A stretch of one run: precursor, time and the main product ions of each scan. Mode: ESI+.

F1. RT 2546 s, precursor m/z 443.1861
Peak: 55.0550 / 3.1,
Peak: 57.0708 / 41.6,
Peak: 59.9912 / 17.0,
Peak: 89.0425 / 5.0,
Peak: 116.0534 / 100.0,
Peak: 117.0570 / 1.6,
Peak: 128.1435 / 3.4,
Peak: 172.1158 / 76.1,
Peak: 173.1193 / 1.9,
Peak: 204.0882 / 24.2,
Peak: 223.0665 / 4.0,
Peak: 236.0602 / 5.4,
Peak: 238.0909 / 8.4

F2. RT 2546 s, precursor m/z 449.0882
Peak: 53.9152 / 3.9,
Peak: 57.0707 / 6.7,
Peak: 91.0580 / 5.2,
Peak: 116.0533 / 53.5,
Peak: 166.0864 / 8.5,
Peak: 167.9937 / 25.1,
Peak: 172.1160 / 100.0,
Peak: 204.0880 / 43.9,
Peak: 268.0314 / 37.7,
Peak: 310.0409 / 4.6,
Peak: 318.8215 / 4.2,
Peak: 348.1634 / 4.2,
Peak: 360.0289 / 4.8

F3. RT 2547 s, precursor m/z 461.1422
Peak: 57.0708 / 8.6,
Peak: 59.9911 / 4.4,
Peak: 116.0534 / 38.5,
Peak: 172.1159 / 100.0,
Peak: 173.1190 / 5.5,
Peak: 223.0666 / 1.2,
Peak: 236.0601 / 59.4,
Peak: 237.0636 / 1.8

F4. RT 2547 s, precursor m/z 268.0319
Peak: 55.0552 / 4.4,
Peak: 57.0708 / 43.0,
Peak: 59.9911 / 21.9,
Peak: 89.0426 / 5.9,
Peak: 116.0534 / 100.0,
Peak: 117.0568 / 1.5,
Peak: 118.0689 / 1.4,
Peak: 128.1436 / 3.6,
Peak: 130.0688 / 1.6,
Peak: 172.1158 / 90.8,
Peak: 173.1190 / 3.8,
Peak: 204.0881 / 43.5,
Peak: 205.0902 / 1.8,
Peak: 268.0324 / 9.9

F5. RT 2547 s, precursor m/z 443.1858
Peak: 55.0551 / 3.6,
Peak: 57.0708 / 40.1,
Peak: 59.9911 / 23.0,
Peak: 89.0427 / 5.3,
Peak: 116.0534 / 100.0,
Peak: 117.0563 / 1.0,
Peak: 128.1438 / 3.1,
Peak: 130.0686 / 1.1,
Peak: 130.1594 / 1.4,
Peak: 172.1159 / 80.1,
Peak: 173.1187 / 3.8,
Peak: 204.0881 / 28.8,
Peak: 223.0664 / 2.8,
Peak: 236.0604 / 6.9,
Peak: 238.0900 / 7.5

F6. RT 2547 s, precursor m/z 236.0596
Peak: 57.0708 / 44.5,
Peak: 58.0742 / 1.8,
Peak: 59.9911 / 22.7,
Peak: 116.0534 / 100.0,
Peak: 117.0565 / 2.2,
Peak: 172.1158 / 83.5,
Peak: 173.1187 / 3.5,
Peak: 194.0275 / 4.8,
Peak: 236.0557 / 7.7

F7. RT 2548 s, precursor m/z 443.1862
Peak: 55.0551 / 3.0,
Peak: 57.0708 / 40.0,
Peak: 58.0742 / 1.0,
Peak: 59.9911 / 21.5,
Peak: 89.0426 / 5.6,
Peak: 116.0534 / 100.0,
Peak: 117.0568 / 2.5,
Peak: 118.0689 / 1.0,
Peak: 128.1438 / 3.9,
Peak: 130.0693 / 2.9,
Peak: 130.1594 / 1.2,
Peak: 172.1158 / 82.6,
Peak: 173.1196 / 4.4,
Peak: 204.0881 / 25.9,
Peak: 223.0664 / 4.0,
Peak: 236.0596 / 6.2,
Peak: 238.0903 / 8.2

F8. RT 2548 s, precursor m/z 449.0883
Peak: 55.0552 / 1.8,
Peak: 57.0707 / 18.3,
Peak: 58.0504 / 1.6,
Peak: 59.9910 / 4.2,
Peak: 69.0708 / 2.0,
Peak: 73.0475 / 2.1,
Peak: 96.1142 / 1.7,
Peak: 116.0534 / 41.8,
Peak: 135.9465 / 1.6,
Peak: 148.0755 / 10.5,
Peak: 166.0868 / 11.9,
Peak: 167.9941 / 17.6,
Peak: 172.1159 / 100.0,
Peak: 173.1192 / 2.6,
Peak: 204.0882 / 33.1,
Peak: 223.0648 / 2.1,
Peak: 225.0431 / 4.0,
Peak: 268.0039 / 2.6,
Peak: 268.0317 / 28.9,
Peak: 344.9777 / 1.6,
Peak: 361.0312 / 4.9,
Peak: 383.7374 / 1.7

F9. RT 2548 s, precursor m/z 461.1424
Peak: 57.0707 / 8.5,
Peak: 59.9911 / 4.4,
Peak: 116.0534 / 35.1,
Peak: 172.1159 / 100.0,
Peak: 173.1193 / 4.3,
Peak: 223.0668 / 1.4,
Peak: 236.0601 / 60.8,
Peak: 237.0626 / 3.3

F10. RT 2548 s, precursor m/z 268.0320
Peak: 55.0551 / 2.0,
Peak: 57.0708 / 39.4,
Peak: 59.9911 / 18.5,
Peak: 86.0968 / 1.2,
Peak: 89.0427 / 4.7,
Peak: 116.0534 / 100.0,
Peak: 117.0570 / 3.1,
Peak: 128.1438 / 3.4,
Peak: 130.0688 / 1.4,
Peak: 172.1158 / 95.7,
Peak: 173.1194 / 6.0,
Peak: 204.0881 / 46.9,
Peak: 205.0912 / 2.4,
Peak: 268.0321 / 10.7

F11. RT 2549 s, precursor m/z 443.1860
Peak: 55.0552 / 3.6,
Peak: 57.0708 / 42.5,
Peak: 59.9911 / 23.7,
Peak: 89.0426 / 5.5,
Peak: 116.0534 / 100.0,
Peak: 117.0567 / 2.5,
Peak: 128.1438 / 2.9,
Peak: 130.0692 / 1.6,
Peak: 172.1159 / 83.8,
Peak: 173.1192 / 3.3,
Peak: 204.0881 / 29.5,
Peak: 205.0889 / 1.6,
Peak: 223.0667 / 3.3,
Peak: 236.0599 / 5.4,
Peak: 238.0906 / 7.6

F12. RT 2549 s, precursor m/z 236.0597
Peak: 57.0708 / 43.2,
Peak: 59.9911 / 20.6,
Peak: 116.0534 / 100.0,
Peak: 117.0569 / 2.8,
Peak: 172.1159 / 84.6,
Peak: 173.1192 / 4.4,
Peak: 194.0272 / 2.4,
Peak: 236.0579 / 8.9

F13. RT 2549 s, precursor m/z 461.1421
Peak: 57.0707 / 9.1,
Peak: 59.9911 / 4.7,
Peak: 116.0534 / 38.7,
Peak: 172.1159 / 100.0,
Peak: 173.1192 / 4.3,
Peak: 223.0663 / 2.1,
Peak: 236.0602 / 59.3,
Peak: 237.0627 / 4.1

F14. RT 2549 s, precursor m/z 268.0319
Peak: 55.0552 / 3.2,
Peak: 57.0708 / 41.8,
Peak: 59.9911 / 21.4,
Peak: 89.0426 / 6.6,
Peak: 116.0534 / 98.4,
Peak: 117.0569 / 2.9,
Peak: 128.1435 / 3.1,
Peak: 130.0688 / 1.9,
Peak: 172.1158 / 100.0,
Peak: 173.1194 / 5.5,
Peak: 204.0881 / 47.9,
Peak: 205.0912 / 3.0,
Peak: 268.0319 / 9.4

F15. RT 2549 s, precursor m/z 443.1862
Peak: 55.0551 / 2.6,
Peak: 57.0708 / 39.0,
Peak: 59.9911 / 22.1,
Peak: 89.0427 / 5.2,
Peak: 116.0534 / 100.0,
Peak: 117.0567 / 1.9,
Peak: 128.1435 / 2.9,
Peak: 130.0688 / 2.3,
Peak: 130.1592 / 1.8,
Peak: 172.1159 / 74.7,
Peak: 173.1195 / 3.6,
Peak: 204.0880 / 24.9,
Peak: 205.0915 / 1.7,
Peak: 223.0664 / 3.8,
Peak: 236.0601 / 6.1,
Peak: 238.0899 / 7.6

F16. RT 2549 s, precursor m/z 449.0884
Peak: 57.0707 / 13.5,
Peak: 59.9910 / 6.4,
Peak: 69.0707 / 4.1,
Peak: 73.0476 / 3.5,
Peak: 81.0706 / 1.1,
Peak: 83.0862 / 3.3,
Peak: 91.0580 / 3.8,
Peak: 95.0860 / 2.8,
Peak: 97.1017 / 2.9,
Peak: 109.1017 / 2.6,
Peak: 116.0534 / 43.7,
Peak: 148.0762 / 8.9,
Peak: 166.0868 / 13.0,
Peak: 167.0556 / 1.4,
Peak: 167.9939 / 20.9,
Peak: 168.9976 / 1.5,
Peak: 172.1159 / 100.0,
Peak: 173.1189 / 3.9,
Peak: 204.0880 / 37.5,
Peak: 223.0635 / 3.1,
Peak: 225.0428 / 5.2,
Peak: 226.0433 / 1.3,
Peak: 227.0412 / 1.3,
Peak: 268.0321 / 32.3,
Peak: 269.0339 / 1.6,
Peak: 359.0295 / 2.5,
Peak: 360.0286 / 3.0,
Peak: 361.0267 / 6.0

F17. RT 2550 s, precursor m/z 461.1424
Peak: 57.0707 / 9.3,
Peak: 59.9911 / 3.8,
Peak: 116.0534 / 34.4,
Peak: 172.1158 / 100.0,
Peak: 173.1193 / 4.2,
Peak: 223.0663 / 1.4,
Peak: 236.0600 / 62.3,
Peak: 237.0638 / 1.5

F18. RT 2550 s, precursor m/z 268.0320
Peak: 55.0551 / 3.2,
Peak: 57.0708 / 40.9,
Peak: 59.9911 / 21.8,
Peak: 89.0427 / 7.9,
Peak: 116.0534 / 100.0,
Peak: 117.0564 / 3.1,
Peak: 128.1435 / 3.2,
Peak: 130.0685 / 2.1,
Peak: 172.1159 / 91.7,
Peak: 173.1196 / 5.8,
Peak: 204.0880 / 46.9,
Peak: 205.0909 / 2.5,
Peak: 268.0326 / 8.5

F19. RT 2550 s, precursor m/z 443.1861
Peak: 55.0552 / 4.7,
Peak: 57.0708 / 39.0,
Peak: 59.9911 / 19.8,
Peak: 89.0430 / 4.4,
Peak: 116.0534 / 100.0,
Peak: 117.0564 / 1.4,
Peak: 125.1621 / 1.0,
Peak: 170.2101 / 1.1,
Peak: 172.1159 / 78.0,
Peak: 173.1182 / 1.9,
Peak: 204.0881 / 25.5,
Peak: 223.0669 / 2.2,
Peak: 236.0591 / 4.9,
Peak: 238.0903 / 10.9,
Peak: 405.4070 / 1.5

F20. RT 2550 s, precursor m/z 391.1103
Peak: 57.0707 / 29.5,
Peak: 59.9911 / 12.0,
Peak: 72.0810 / 1.6,
Peak: 85.1016 / 1.6,
Peak: 89.0425 / 5.0,
Peak: 89.0602 / 2.9,
Peak: 105.0688 / 1.3,
Peak: 116.0535 / 80.1,
Peak: 130.0685 / 1.3,
Peak: 149.0242 / 2.5,
Peak: 172.1158 / 100.0,
Peak: 173.1191 / 3.1,
Peak: 186.0139 / 1.8,
Peak: 193.1575 / 1.3,
Peak: 204.0880 / 37.2,
Peak: 236.0604 / 1.5

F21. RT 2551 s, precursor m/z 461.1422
Peak: 57.0707 / 6.6,
Peak: 59.9911 / 4.9,
Peak: 116.0533 / 33.9,
Peak: 172.1158 / 100.0,
Peak: 173.1187 / 3.6,
Peak: 236.0601 / 57.5,
Peak: 237.0626 / 2.8

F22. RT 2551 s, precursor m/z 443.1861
Peak: 55.0550 / 4.1,
Peak: 57.0708 / 41.1,
Peak: 59.9911 / 24.0,
Peak: 89.0426 / 3.9,
Peak: 116.0534 / 100.0,
Peak: 117.0566 / 1.9,
Peak: 128.1437 / 3.0,
Peak: 130.0687 / 2.2,
Peak: 130.1595 / 1.1,
Peak: 172.1158 / 82.0,
Peak: 173.1192 / 3.6,
Peak: 204.0880 / 25.2,
Peak: 223.0670 / 2.7,
Peak: 236.0597 / 6.5,
Peak: 238.0903 / 9.0

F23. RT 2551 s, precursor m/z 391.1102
Peak: 55.0552 / 2.9,
Peak: 57.0708 / 26.8,
Peak: 59.9912 / 12.4,
Peak: 71.0863 / 1.1,
Peak: 89.0427 / 6.0,
Peak: 89.0604 / 4.0,
Peak: 116.0534 / 88.2,
Peak: 117.0569 / 1.1,
Peak: 128.1437 / 3.1,
Peak: 130.0692 / 1.4,
Peak: 149.0240 / 1.1,
Peak: 170.9908 / 1.4,
Peak: 172.1158 / 100.0,
Peak: 173.1195 / 4.1,
Peak: 186.0146 / 6.3,
Peak: 204.0880 / 39.6,
Peak: 205.0916 / 1.4,
Peak: 236.0599 / 3.1

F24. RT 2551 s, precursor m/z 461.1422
Peak: 57.0707 / 7.2,
Peak: 59.9911 / 4.0,
Peak: 116.0534 / 33.0,
Peak: 172.1158 / 100.0,
Peak: 173.1193 / 3.8,
Peak: 223.0665 / 1.9,
Peak: 236.0601 / 68.9,
Peak: 237.0630 / 4.0

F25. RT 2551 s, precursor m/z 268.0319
Peak: 55.0552 / 2.1,
Peak: 57.0708 / 42.4,
Peak: 59.9911 / 18.6,
Peak: 89.0427 / 6.4,
Peak: 116.0534 / 100.0,
Peak: 117.0567 / 3.5,
Peak: 128.1439 / 2.8,
Peak: 130.0689 / 1.6,
Peak: 172.1158 / 95.2,
Peak: 173.1193 / 6.0,
Peak: 204.0880 / 44.5,
Peak: 205.0904 / 2.8,
Peak: 268.0320 / 8.6

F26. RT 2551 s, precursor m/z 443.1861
Peak: 55.0551 / 2.7,
Peak: 57.0707 / 42.3,
Peak: 59.9911 / 21.6,
Peak: 89.0426 / 5.8,
Peak: 116.0534 / 100.0,
Peak: 128.1437 / 2.0,
Peak: 130.0691 / 2.3,
Peak: 172.1158 / 71.4,
Peak: 173.1192 / 2.7,
Peak: 204.0881 / 25.0,
Peak: 223.0665 / 2.4,
Peak: 236.0601 / 5.0,
Peak: 238.0900 / 8.2

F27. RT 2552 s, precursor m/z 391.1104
Peak: 55.0552 / 2.3,
Peak: 57.0707 / 25.9,
Peak: 59.9911 / 11.3,
Peak: 71.0864 / 1.6,
Peak: 89.0426 / 4.5,
Peak: 89.0604 / 3.9,
Peak: 116.0534 / 82.2,
Peak: 117.0570 / 2.6,
Peak: 128.1438 / 2.1,
Peak: 130.0690 / 1.3,
Peak: 133.0864 / 1.9,
Peak: 149.0236 / 1.8,
Peak: 170.9908 / 2.4,
Peak: 172.1158 / 100.0,
Peak: 173.1194 / 4.7,
Peak: 186.0143 / 4.9,
Peak: 204.0880 / 39.7,
Peak: 205.0908 / 2.2,
Peak: 236.0597 / 2.2

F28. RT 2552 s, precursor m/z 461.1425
Peak: 57.0707 / 8.9,
Peak: 59.9911 / 5.0,
Peak: 116.0533 / 33.6,
Peak: 172.1158 / 100.0,
Peak: 173.1193 / 4.1,
Peak: 223.0663 / 2.3,
Peak: 236.0600 / 67.6,
Peak: 237.0625 / 3.0

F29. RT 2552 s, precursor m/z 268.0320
Peak: 55.0552 / 2.8,
Peak: 57.0708 / 40.5,
Peak: 59.9911 / 19.3,
Peak: 89.0426 / 5.2,
Peak: 116.0534 / 100.0,
Peak: 117.0571 / 3.8,
Peak: 128.1437 / 3.6,
Peak: 130.0690 / 2.2,
Peak: 172.1158 / 95.4,
Peak: 173.1195 / 6.4,
Peak: 204.0879 / 48.6,
Peak: 205.0911 / 2.9,
Peak: 268.0318 / 8.4

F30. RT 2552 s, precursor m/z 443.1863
Peak: 55.0551 / 1.2,
Peak: 57.0707 / 36.2,
Peak: 59.9911 / 18.7,
Peak: 89.0427 / 4.0,
Peak: 116.0534 / 100.0,
Peak: 117.0564 / 2.5,
Peak: 128.1439 / 2.0,
Peak: 130.1591 / 2.3,
Peak: 172.1158 / 84.3,
Peak: 173.1191 / 3.5,
Peak: 204.0880 / 28.6,
Peak: 223.0658 / 2.3,
Peak: 236.0591 / 4.9,
Peak: 238.0899 / 7.1

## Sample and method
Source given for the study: environmental samples
Sample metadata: method: hydroxyl derivatization
Project: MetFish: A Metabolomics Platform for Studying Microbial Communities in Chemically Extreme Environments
